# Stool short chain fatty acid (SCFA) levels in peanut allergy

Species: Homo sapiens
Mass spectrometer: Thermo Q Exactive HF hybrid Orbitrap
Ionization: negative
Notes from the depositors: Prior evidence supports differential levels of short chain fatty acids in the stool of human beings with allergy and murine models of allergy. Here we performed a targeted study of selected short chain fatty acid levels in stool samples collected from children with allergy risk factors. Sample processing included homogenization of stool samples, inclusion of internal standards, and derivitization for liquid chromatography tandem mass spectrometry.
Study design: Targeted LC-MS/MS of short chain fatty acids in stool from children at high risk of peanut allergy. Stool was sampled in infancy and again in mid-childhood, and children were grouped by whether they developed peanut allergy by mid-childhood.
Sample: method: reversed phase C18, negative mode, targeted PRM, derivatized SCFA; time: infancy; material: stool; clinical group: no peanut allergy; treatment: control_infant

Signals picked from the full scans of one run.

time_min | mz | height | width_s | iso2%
10.18 | 197.8895 | 4.8e3 | 28 | -
10.18 | 443.0967 | 5.7e3 | 3 | -
10.19 | 411.8555 | 4.8e3 | 28 | -
10.19 | 174.9144 | 1.9e4 | 2 | -
10.19 | 197.0428 | 4.9e3 | 4 | -
10.20 | 205.0869 | 1.2e4 | 7 | -
10.20 | 220.9128 | 5.4e3 | 14 | -
10.20 | 363.8766 | 5.2e3 | 3 | -
10.21 | 269.0533 | 7.9e3 | 3 | -
10.21 | 339.9121 | 6.5e3 | 4 | -
10.21 | 362.9416 | 6.0e3 | 5 | -
10.21 | 180.8130 | 7.1e3 | 3 | -
10.21 | 218.9999 | 4.8e3 | 8 | -
10.23 | 174.9968 | 2.0e4 | 3 | -
10.23 | 235.9907 | 1.5e4 | 3 | -
10.23 | 181.0161 | 1.0e4 | 3 | -
10.23 | 207.9843 | 4.9e3 | 13 | -
10.23 | 400.9101 | 4.8e3 | 5 | -
10.23 | 188.9511 | 1.0e4 | 2 | -
10.23 | 288.9150 | 5.1e3 | 16 | -
10.23 | 415.8675 | 4.8e3 | 15 | -
10.24 | 168.8357 | 5.0e3 | 4 | -
10.25 | 161.0350 | 1.9e4 | 3 | -
10.25 | 235.8616 | 1.4e4 | 3 | -
10.25 | 162.8928 | 5.1e3 | 21 | -
10.25 | 301.0311 | 5.0e3 | 3 | -
10.25 | 242.8764 | 4.9e3 | 7 | -
10.26 | 188.9511 | 9.5e3 | 3 | -
10.26 | 325.1485 | 5.5e3 | 2 | -
10.26 | 339.9119 | 6.6e3 | 3 | -
10.26 | 471.2432 | 5.9e3 | 3 | -
10.27 | 174.9148 | 1.9e4 | 4 | -
10.27 | 217.9628 | 1.1e4 | 3 | -
10.27 | 342.8255 | 5.1e3 | 4 | -
10.28 | 425.0862 | 2.3e4 | 3 | -
10.28 | 445.1487 | 1.9e4 | 4 | -
10.28 | 215.0098 | 1.9e4 | 3 | -
10.28 | 210.9301 | 5.4e3 | 6 | -
10.28 | 318.0928 | 2.1e4 | 3 | -
10.28 | 381.0888 | 9.4e3 | 4 | -
10.29 | 316.8879 | 4.9e3 | 15 | -
10.29 | 222.8859 | 5.2e3 | 6 | -
10.30 | 174.9154 | 1.4e4 | 2 | -
10.30 | 235.8634 | 1.1e4 | 2 | -
10.30 | 180.9305 | 8.2e3 | 2 | -
10.30 | 423.8438 | 5.3e3 | 2 | -
10.30 | 315.0742 | 1.2e4 | 3 | -
10.30 | 181.0160 | 9.4e3 | 6 | -
10.30 | 188.9510 | 8.3e3 | 3 | -
10.30 | 327.1641 | 6.8e3 | 25 | -
10.30 | 378.0698 | 6.4e3 | 3 | -
10.30 | 234.7616 | 5.6e3 | 18 | -
10.30 | 239.0149 | 5.6e3 | 13 | -
10.30 | 227.9243 | 4.9e3 | 37 | -
10.31 | 174.9966 | 1.9e4 | 5 | -
10.31 | 235.9906 | 1.4e4 | 5 | -
10.31 | 339.9121 | 6.6e3 | 4 | -
10.31 | 348.8598 | 5.4e3 | 26 | -
10.32 | 482.8782 | 7.1e3 | 16 | -
10.32 | 362.9416 | 5.0e3 | 3 | -
10.33 | 180.8123 | 6.4e3 | 11 | -
10.33 | 165.9312 | 6.4e3 | 14 | -
10.34 | 241.1447 | 5.7e3 | 9 | -
10.34 | 280.1308 | 1.2e4 | 3 | -
10.34 | 156.8947 | 5.1e3 | 10 | -
10.34 | 417.9258 | 5.1e3 | 4 | -
10.35 | 329.2340 | 6.7e3 | 4 | -
10.35 | 174.9143 | 1.9e4 | 4 | -
10.35 | 235.8618 | 1.4e4 | 5 | -
10.35 | 327.2183 | 1.2e4 | 3 | -
10.35 | 188.9511 | 7.8e3 | 5 | -
10.35 | 261.9193 | 4.9e3 | 2 | -
10.36 | 339.9121 | 7.7e3 | 5 | -
10.37 | 493.2253 | 1.6e4 | 2 | -
10.37 | 242.8765 | 5.1e3 | 33 | -
10.38 | 261.1892 | 6.7e3 | 4 | -
10.38 | 250.0472 | 9.2e3 | 3 | -
10.38 | 416.8476 | 6.1e3 | 8 | -
10.38 | 152.9247 | 5.5e3 | 26 | -
10.39 | 215.0513 | 2.3e4 | 6 | -
10.39 | 173.1178 | 1.5e4 | 8 | -
10.39 | 171.0194 | 5.4e3 | 4 | -
10.39 | 256.9375 | 5.0e3 | 24 | -
10.39 | 379.0806 | 1.4e4 | 3 | -
10.39 | 217.1445 | 8.3e3 | 7 | -
10.39 | 298.8878 | 5.1e3 | 14 | -
10.40 | 174.9966 | 1.9e4 | 6 | -
10.40 | 235.9904 | 1.3e4 | 6 | -
10.40 | 181.0158 | 9.2e3 | 6 | -
10.41 | 243.0109 | 5.1e3 | 16 | -
10.42 | 325.1485 | 7.6e3 | 9 | -
10.42 | 199.1337 | 6.8e3 | 16 | -
10.43 | 174.9140 | 2.0e4 | 2 | -
10.43 | 327.1641 | 5.1e3 | 8 | -
10.44 | 188.9511 | 5.7e3 | 7 | -
10.44 | 215.0097 | 2.0e4 | 2 | -
10.45 | 313.1485 | 9.9e3 | 4 | -
10.45 | 397.1169 | 9.1e3 | 4 | -
10.46 | 423.8437 | 5.9e3 | 5 | -
10.46 | 435.8948 | 5.5e3 | 4 | -
10.47 | 447.1279 | 1.2e4 | 3 | -
10.47 | 226.9006 | 5.1e3 | 8 | -
10.47 | 221.0818 | 8.9e3 | 6 | -
10.47 | 194.9664 | 5.7e3 | 38 | -
10.48 | 235.9910 | 1.2e4 | 3 | -
10.48 | 339.9124 | 9.2e3 | 7 | -
10.48 | 329.0896 | 7.5e3 | 3 | -
10.49 | 283.9473 | 5.1e3 | 13 | -
10.50 | 174.9145 | 1.9e4 | 4 | -
10.50 | 235.8619 | 1.4e4 | 5 | -
10.50 | 283.1014 | 1.3e4 | 4 | -
10.50 | 187.8732 | 5.5e3 | 24 | -
10.50 | 180.8120 | 5.1e3 | 4 | -
10.50 | 222.8859 | 6.2e3 | 15 | -
10.52 | 417.9258 | 6.0e3 | 14 | -
10.52 | 250.8843 | 5.3e3 | 27 | -
10.53 | 235.8635 | 9.7e3 | 2 | -
10.53 | 180.9305 | 7.0e3 | 1 | -
10.53 | 313.1759 | 5.2e3 | 11 | -
10.54 | 300.9747 | 5.0e3 | 12 | -
10.54 | 235.9903 | 1.4e4 | 6 | -
10.54 | 174.9965 | 2.0e4 | 6 | -
10.54 | 181.0158 | 9.6e3 | 6 | -
10.54 | 261.1892 | 6.2e3 | 3 | -
10.54 | 188.9507 | 5.3e3 | 2 | -
10.54 | 447.9103 | 5.1e3 | 20 | -
10.55 | 199.0586 | 5.2e3 | 13 | -
10.57 | 457.1852 | 9.7e3 | 2 | -
10.57 | 168.8357 | 5.1e3 | 3 | -
10.58 | 318.8748 | 4.8e3 | 2 | -
10.58 | 173.9257 | 4.8e3 | 22 | -
10.58 | 339.9125 | 1.1e4 | 8 | -
10.58 | 411.8820 | 4.8e3 | 11 | -
10.59 | 372.1764 | 5.2e3 | 2 | -
10.59 | 314.1194 | 7.5e3 | 3 | -
10.60 | 270.0889 | 1.2e4 | 3 | -
10.60 | 496.3220 | 1.0e4 | 12 | -
10.60 | 327.2183 | 7.5e3 | 3 | -
10.60 | 415.8674 | 5.2e3 | 25 | -
10.61 | 453.2868 | 2.4e4 | 2 | -
10.61 | 286.0969 | 2.4e4 | 3 | -
10.61 | 305.1189 | 1.7e4 | 2 | -
10.61 | 288.0940 | 7.0e3 | 3 | -
10.61 | 296.1256 | 6.7e3 | 2 | -
10.61 | 165.9314 | 5.3e3 | 6 | -
10.61 | 295.1168 | 5.2e3 | 3 | -
10.61 | 364.1134 | 5.0e3 | 2 | -
10.61 | 290.1978 | 1.9e4 | 8 | -
10.62 | 174.9966 | 1.8e4 | 3 | -
10.62 | 235.9905 | 1.3e4 | 3 | -
10.62 | 329.2340 | 6.6e3 | 7 | -
10.63 | 297.0477 | 6.3e3 | 2 | -
10.63 | 475.1984 | 5.4e3 | 3 | -
10.63 | 360.9750 | 5.0e3 | 9 | -
10.63 | 315.0583 | 4.8e3 | 2 | -
10.64 | 362.9416 | 5.1e3 | 7 | -
10.64 | 389.8925 | 4.8e3 | 4 | -
10.64 | 180.8126 | 6.9e3 | 18 | -
10.65 | 458.8626 | 4.8e3 | 15 | -
10.65 | 347.1004 | 1.3e4 | 3 | -
10.65 | 298.0969 | 8.8e3 | 3 | -
10.65 | 326.8550 | 5.2e3 | 14 | -
10.65 | 320.0812 | 5.1e3 | 1 | -
10.65 | 325.1160 | 1.8e4 | 3 | -
10.68 | 180.8122 | 6.4e3 | 20 | -
10.68 | 266.9104 | 5.6e3 | 48 | -
10.68 | 188.9511 | 4.9e3 | 4 | -
10.68 | 324.1851 | 6.8e3 | 3 | -
10.68 | 284.9325 | 5.4e3 | 10 | -
10.69 | 230.9000 | 5.3e3 | 25 | -
10.70 | 235.9914 | 1.4e4 | 4 | -
10.70 | 243.0117 | 5.0e3 | 5 | -
10.71 | 174.9144 | 1.9e4 | 2 | -
10.71 | 152.0220 | 9.6e3 | 3 | -
10.71 | 185.1178 | 5.6e3 | 17 | -
10.71 | 285.9926 | 5.5e3 | 8 | -
10.71 | 295.9058 | 4.9e3 | 15 | -
10.71 | 454.1492 | 5.7e3 | 2 | -
10.71 | 218.0570 | 5.4e3 | 2 | -
10.71 | 318.9527 | 4.8e3 | 14 | -
10.72 | 255.1514 | 2.0e4 | 3 | -
10.72 | 152.9247 | 5.0e3 | 3 | -
10.73 | 219.8626 | 5.6e3 | 51 | -
10.73 | 177.9518 | 5.3e3 | 10 | -
10.73 | 174.9969 | 1.8e4 | 3 | -
10.73 | 235.9909 | 1.2e4 | 3 | -
10.73 | 181.0161 | 8.5e3 | 3 | -
10.73 | 189.0529 | 5.1e3 | 46 | -
10.74 | 188.9508 | 5.3e3 | 3 | -
10.75 | 364.1135 | 9.0e3 | 3 | -
10.75 | 489.8720 | 5.0e3 | 8 | -
10.75 | 296.1257 | 1.8e4 | 3 | -
10.75 | 334.1528 | 8.7e3 | 3 | -
10.75 | 318.1076 | 6.4e3 | 3 | -
10.76 | 251.1172 | 8.6e3 | 3 | -
10.76 | 360.9750 | 5.1e3 | 10 | -
10.76 | 181.0171 | 5.7e3 | 2 | -
10.76 | 321.9431 | 5.3e3 | 3 | -
10.76 | 183.9127 | 4.9e3 | 8 | -
10.77 | 315.1818 | 7.5e3 | 3 | -
